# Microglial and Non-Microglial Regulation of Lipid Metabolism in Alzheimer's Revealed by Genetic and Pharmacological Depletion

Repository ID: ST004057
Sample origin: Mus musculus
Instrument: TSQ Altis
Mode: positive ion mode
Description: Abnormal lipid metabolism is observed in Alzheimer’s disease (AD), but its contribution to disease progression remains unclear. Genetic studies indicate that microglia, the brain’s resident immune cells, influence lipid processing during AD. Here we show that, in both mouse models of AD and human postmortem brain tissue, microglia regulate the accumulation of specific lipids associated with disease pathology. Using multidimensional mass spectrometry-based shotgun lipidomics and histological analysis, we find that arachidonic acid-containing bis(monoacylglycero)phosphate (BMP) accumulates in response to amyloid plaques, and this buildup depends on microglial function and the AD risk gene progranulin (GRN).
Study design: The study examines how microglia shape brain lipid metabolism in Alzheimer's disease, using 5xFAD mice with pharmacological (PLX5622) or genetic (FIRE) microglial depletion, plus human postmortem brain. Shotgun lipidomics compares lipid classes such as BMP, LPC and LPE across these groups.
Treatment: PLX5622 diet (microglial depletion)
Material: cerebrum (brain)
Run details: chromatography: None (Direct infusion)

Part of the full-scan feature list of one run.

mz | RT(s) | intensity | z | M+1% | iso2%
663.1 | 395 | 2.1e5 | - | - | -
995.1 | 395 | 1.9e5 | - | - | -
640.0 | 395 | 1.8e5 | - | - | -
622.4 | 396 | 2.1e5 | - | - | -
996.7 | 396 | 2.1e5 | - | - | -
656.1 | 396 | 2.0e5 | - | - | -
613.7 | 396 | 1.6e5 | - | - | -
893.5 | 397 | 2.2e5 | - | - | -
962.4 | 397 | 2.1e5 | - | - | -
953.3 | 397 | 2.1e5 | - | - | -
639.1 | 397 | 2.0e5 | - | - | -
664.4 | 397 | 1.8e5 | - | - | -
994.0 | 397 | 1.8e5 | - | - | -
951.7 | 398 | 2.2e5 | - | - | -
623.0 | 398 | 2.2e5 | - | - | -
659.4 | 398 | 2.1e5 | - | - | -
611.3 | 398 | 2.0e5 | - | - | -
704.8 | 398 | 2.0e5 | - | - | -
617.5 | 398 | 1.8e5 | - | - | -
662.6 | 398 | 1.7e5 | - | - | -
614.6 | 398 | 1.5e5 | - | - | -
918.5 | 398 | 2.1e5 | - | - | -
636.1 | 398 | 1.7e5 | - | - | -
616.6 | 398 | 1.6e5 | - | - | -
949.2 | 399 | 2.2e5 | - | - | -
911.7 | 399 | 2.2e5 | - | - | -
984.7 | 399 | 2.2e5 | - | - | -
967.3 | 399 | 1.8e5 | - | - | -
640.9 | 399 | 1.7e5 | - | - | -
945.2 | 400 | 2.1e5 | - | - | -
960.6 | 400 | 1.9e5 | - | - | -
975.8 | 400 | 1.8e5 | - | - | -
922.3 | 401 | 2.1e5 | - | - | -
628.5 | 401 | 1.9e5 | - | - | -
601.8 | 401 | 1.9e5 | - | - | -
936.0 | 401 | 1.9e5 | - | - | -
659.0 | 401 | 1.7e5 | - | - | -
988.5 | 402 | 2.2e5 | - | - | -
938.4 | 402 | 2.1e5 | - | - | -
955.5 | 402 | 2.0e5 | - | - | -
928.0 | 402 | 2.2e5 | 1 | 93 | -
990.5 | 402 | 2.1e5 | - | - | -
995.7 | 402 | 2.0e5 | - | - | -
662.3 | 402 | 1.7e5 | - | - | -
612.5 | 402 | 1.7e5 | - | - | -
610.9 | 402 | 1.5e5 | - | - | -
618.1 | 403 | 2.0e5 | - | - | -
907.2 | 403 | 2.0e5 | - | - | -
654.1 | 403 | 1.9e5 | - | - | -
605.5 | 403 | 1.9e5 | - | - | -
655.7 | 403 | 1.6e5 | - | - | -
888.8 | 404 | 2.2e5 | - | - | -
657.5 | 404 | 1.8e5 | - | - | -
924.2 | 404 | 1.8e5 | - | - | -
660.3 | 404 | 1.7e5 | - | - | -
614.3 | 404 | 1.5e5 | - | - | -
634.9 | 404 | 1.5e5 | - | - | -
627.0 | 404 | 1.4e5 | - | - | -
928.8 | 405 | 2.1e5 | - | - | -
935.2 | 405 | 2.1e5 | - | - | -
940.1 | 405 | 1.9e5 | - | - | -
925.0 | 405 | 1.9e5 | - | - | -
665.4 | 405 | 1.8e5 | - | - | -
635.5 | 405 | 1.7e5 | - | - | -
609.0 | 405 | 1.5e5 | - | - | -
975.3 | 406 | 2.2e5 | - | - | -
910.5 | 406 | 2.2e5 | - | - | -
901.0 | 406 | 2.0e5 | - | - | -
921.7 | 406 | 2.0e5 | - | - | -
638.5 | 406 | 1.6e5 | - | - | -
642.4 | 406 | 1.5e5 | - | - | -
925.7 | 406 | 2.1e5 | - | - | -
997.5 | 406 | 2.0e5 | - | - | -
993.2 | 406 | 1.9e5 | - | - | -
664.3 | 406 | 1.7e5 | - | - | -
981.3 | 406 | 1.7e5 | - | - | -
954.3 | 407 | 2.1e5 | - | - | -
686.6 | 407 | 2.1e5 | - | - | -
967.0 | 407 | 2.0e5 | 1 | 97 | -
657.9 | 407 | 1.8e5 | - | - | -
620.3 | 407 | 1.4e5 | - | - | -
997.0 | 408 | 1.8e5 | - | - | -
602.3 | 408 | 1.7e5 | - | - | -
610.5 | 408 | 1.3e5 | - | - | -
946.0 | 409 | 2.2e5 | - | - | -
931.9 | 409 | 2.0e5 | - | - | -
961.4 | 409 | 1.9e5 | - | - | -
991.1 | 409 | 1.8e5 | - | - | -
628.1 | 409 | 1.3e5 | - | - | -
640.1 | 409 | 1.2e5 | - | - | -
903.5 | 410 | 2.1e5 | - | - | -
633.3 | 410 | 2.0e5 | - | - | -
952.8 | 410 | 2.0e5 | - | - | -
928.4 | 410 | 1.8e5 | - | - | -
685.1 | 410 | 1.5e5 | - | - | -
659.0 | 410 | 1.5e5 | - | - | -
884.2 | 410 | 2.1e5 | - | - | -
630.5 | 410 | 1.8e5 | - | - | -
907.7 | 410 | 1.8e5 | - | - | -
637.1 | 410 | 1.7e5 | - | - | -
